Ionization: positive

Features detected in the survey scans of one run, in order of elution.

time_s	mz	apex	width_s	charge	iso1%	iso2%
859	577.398	6.1e0	3	-	-	-
860	284.913	2.3e1	11	-	-	-
860	338.342	8.1e0	4	-	-	-
860	481.416	7.1e0	6	-	-	-
860	834.582	6.1e0	4	-	-	-
861	145.954	2.9e1	7	-	-	-
861	601.408	1.7e1	3	-	-	-
861	564.555	1.1e1	3	-	-	-
861	224.988	6.1e0	6	-	-	-
861	140.995	4.6e1	12	-	-	-
861	619.436	8.1e0	3	-	-	-
861	102.508	6.7e0	4	-	-	-
862	790.561	9.1e0	4	-	-	-
862	117.955	9.1e0	6	-	-	-
862	510.439	2.0e1	3	-	-	-
863	480.448	1.4e1	2	-	-	-
863	185.985	7.1e0	4	-	-	-
863	652.642	6.1e0	6	-	-	-
863	223.994	2.5e1	3	-	-	-
863	241.888	2.0e1	13	-	-	-
863	138.981	1.4e1	5	-	-	-
863	156.994	1.1e1	3	-	-	-
863	495.469	6.1e0	4	-	-	-
864	114.014	1.2e1	10	-	-	-
864	182.190	1.0e1	8	-	-	-
864	103.953	5.1e0	4	-	-	-
864	570.467	1.4e1	5	-	-	-
865	691.678	6.1e0	4	-	-	-
865	522.486	6.1e0	6	-	-	-
865	408.367	1.5e1	4	-	-	-
865	540.547	1.3e1	4	-	-	-
865	452.401	1.2e1	3	-	-	-
865	113.969	1.2e1	5	-	-	-
865	101.504	1.0e1	4	-	-	-
866	548.516	1.0e1	5	-	-	-
866	584.609	7.1e0	6	-	-	-
866	110.021	1.9e1	12	-	-	-
866	520.486	9.1e0	4	-	-	-
866	496.491	7.1e0	3	-	-	-
866	746.585	6.1e0	5	-	-	-
867	186.980	4.3e1	32	-	-	-
867	223.990	2.6e1	4	-	-	-
867	113.961	1.4e1	3	-	-	-
867	676.674	8.1e0	4	-	-	-
867	652.666	7.1e0	4	-	-	-
867	149.022	6.1e0	6	-	-	-
867	690.700	5.1e0	4	-	-	-
868	494.461	1.4e1	5	-	-	-
868	377.319	1.1e1	3	-	-	-
868	526.526	8.8e0	6	-	-	-
868	250.869	7.1e0	3	-	-	-
868	115.968	2.2e1	4	-	-	-
868	100.958	1.2e1	6	-	-	-
868	554.549	8.1e0	3	-	-	-
869	244.885	1.2e1	7	-	-	-
869	534.498	9.7e0	6	-	-	-
869	522.499	9.2e0	4	-	-	-
869	271.085	9.1e0	4	-	-	-
869	664.666	7.1e0	4	-	-	-
870	101.009	1.1e1	6	-	-	-
870	158.957	1.1e1	4	-	-	-
870	546.485	7.1e0	4	-	-	-
870	141.982	4.8e1	4	-	-	-
870	245.883	2.7e1	15	-	-	-
870	453.772	1.3e1	3	-	-	-
870	138.982	1.2e1	7	-	-	-
870	429.320	9.2e0	5	-	-	-
870	167.987	7.1e0	3	-	-	-
870	147.953	6.1e0	3	-	-	-
871	634.620	1.5e1	5	-	-	-
871	117.962	1.4e1	4	-	-	-
871	114.020	1.2e1	3	-	-	-
871	445.322	1.1e1	4	-	-	-
871	528.410	8.1e0	6	-	-	-
871	442.452	8.1e0	4	-	-	-
872	182.191	1.0e1	7	-	-	-
872	182.962	3.2e1	5	-	-	-
872	142.989	2.2e1	10	-	-	-
872	606.593	1.6e1	5	-	-	-
872	101.012	1.4e1	7	-	-	-
872	504.449	8.1e0	5	-	-	-
872	470.475	5.1e0	6	-	-	-
873	140.996	5.3e1	18	-	-	-
873	182.184	1.1e1	7	-	-	-
873	270.597	1.0e1	3	-	-	-
873	369.186	9.7e0	5	-	-	-
873	554.529	1.8e1	3	-	-	-
873	408.372	1.3e1	5	-	-	-
874	114.014	1.1e1	4	-	-	-
874	149.020	7.8e0	4	-	-	-
874	302.895	7.4e0	7	-	-	-
874	102.090	6.1e0	4	-	-	-
874	473.341	6.1e0	5	-	-	-
874	505.260	3.9e1	4	-	-	-
874	145.955	2.5e1	3	-	-	-
874	578.553	1.9e1	13	-	-	-
874	648.644	1.0e1	4	-	-	-
874	498.390	9.1e0	4	-	-	-
875	608.599	1.3e1	5	-	-	-
875	650.637	1.1e1	5	-	-	-
875	526.520	1.1e1	5	-	-	-
875	506.468	1.4e1	4	-	-	-
875	562.543	1.2e1	5	-	-	-
875	117.967	1.0e1	4	-	-	-
875	178.989	9.1e0	4	-	-	-
876	115.967	2.7e1	6	-	-	-
876	101.507	1.3e1	7	-	-	-
877	639.151	1.6e1	5	-	-	-
877	433.326	7.1e0	4	-	-	-
877	245.879	2.8e1	5	-	-	-
877	506.451	1.5e1	5	-	-	-
877	540.542	1.4e1	6	-	-	-
877	528.551	5.1e0	5	-	-	-
878	101.070	2.7e1	7	-	-	-
878	165.989	1.8e1	9	-	-	-
878	687.111	1.1e1	4	-	-	-
878	113.968	1.0e1	4	-	-	-
878	630.589	9.2e0	4	-	-	-
878	433.242	7.1e0	3	-	-	-
878	285.908	6.1e0	4	-	-	-
878	141.984	4.2e1	5	-	-	-
878	182.966	2.4e1	4	-	-	-
878	271.084	2.1e1	4	-	-	-
878	685.125	1.2e1	3	-	-	-
878	508.481	1.2e1	10	-	-	-
878	636.636	1.1e1	6	-	-	-
878	399.308	1.0e1	4	-	-	-
878	187.986	6.1e0	2	-	-	-
879	634.617	1.9e1	4	-	-	-
879	182.191	1.2e1	7	-	-	-
879	550.531	1.2e1	6	-	-	-
879	138.978	1.0e1	4	-	-	-
879	401.281	7.1e0	7	-	-	-
879	186.977	2.9e1	7	-	-	-
879	580.572	1.8e1	11	-	-	-
879	246.885	1.0e1	4	-	-	-
879	619.586	7.1e0	5	-	-	-
880	506.263	2.2e1	5	-	-	-
880	606.591	1.8e1	7	-	-	-
880	548.528	1.7e1	4	-	-	-
880	540.179	1.4e1	4	-	-	-
880	466.268	4.2e1	6	-	-	-
880	454.422	9.1e0	5	-	-	-
881	270.096	4.9e1	11	2	22	-
881	494.457	1.6e1	3	-	-	-
881	504.446	8.1e0	3	-	-	-
881	608.609	1.3e1	5	-	-	-
881	484.372	6.1e0	4	-	-	-
882	654.331	3.1e1	4	-	-	-
882	541.179	3.1e1	11	-	-	-
882	578.183	1.0e1	5	-	-	-
882	839.472	9.1e0	8	-	-	-
882	101.510	1.2e1	10	-	-	-
883	550.512	1.5e1	5	-	-	-
883	621.597	1.0e1	5	-	-	-
883	591.563	8.7e0	4	-	-	-
883	110.019	2.0e1	15	-	-	-
883	290.610	1.9e1	11	-	-	-
883	467.273	1.3e1	5	-	-	-
884	529.389	1.5e1	3	-	-	-
884	492.464	1.2e1	5	-	-	-
884	506.262	2.0e1	5	-	-	-
884	616.578	1.3e1	5	-	-	-
885	506.470	1.5e1	5	-	-	-
885	100.959	1.2e1	5	-	-	-
885	102.126	8.7e0	8	-	-	-
885	466.259	4.4e1	4	1	35	-
885	101.072	3.3e1	12	-	-	-
885	592.575	1.8e1	5	-	-	-
885	564.543	1.7e1	4	-	-	-
885	117.959	1.2e1	12	-	-	-
885	582.592	1.1e1	5	-	-	-
886	115.963	2.6e1	10	-	-	-
886	223.994	2.4e1	5	-	-	-
886	452.410	1.6e1	8	-	-	-
886	312.259	1.4e1	4	-	-	-
886	270.094	4.2e1	3	2	24	-
886	156.992	1.0e1	9	-	-	-
886	617.543	1.0e1	4	-	-	-
886	494.790	6.1e0	4	-	-	-
887	579.552	7.1e0	5	-	-	-
887	448.249	4.3e1	4	-	-	-
887	538.529	1.7e1	5	-	-	-
887	648.624	1.3e1	5	-	-	-
887	167.983	8.1e0	5	-	-	-
888	552.542	2.7e1	6	-	-	-
888	542.194	1.3e1	7	-	-	-
888	149.023	8.7e0	8	-	-	-
888	541.556	8.6e0	4	-	-	-
888	565.540	8.1e0	4	-	-	-
888	245.878	3.2e1	9	-	-	-
888	633.603	9.1e0	5	-	-	-
888	640.127	6.1e0	4	-	-	-
889	140.992	5.5e1	5	-	-	-
889	182.966	3.9e1	11	-	-	-
889	561.531	6.1e0	5	-	-	-
889	494.470	1.9e1	10	-	-	-
889	660.632	1.7e1	4	-	-	-
889	560.505	1.3e1	5	-	-	-
889	650.649	1.2e1	8	-	-	-
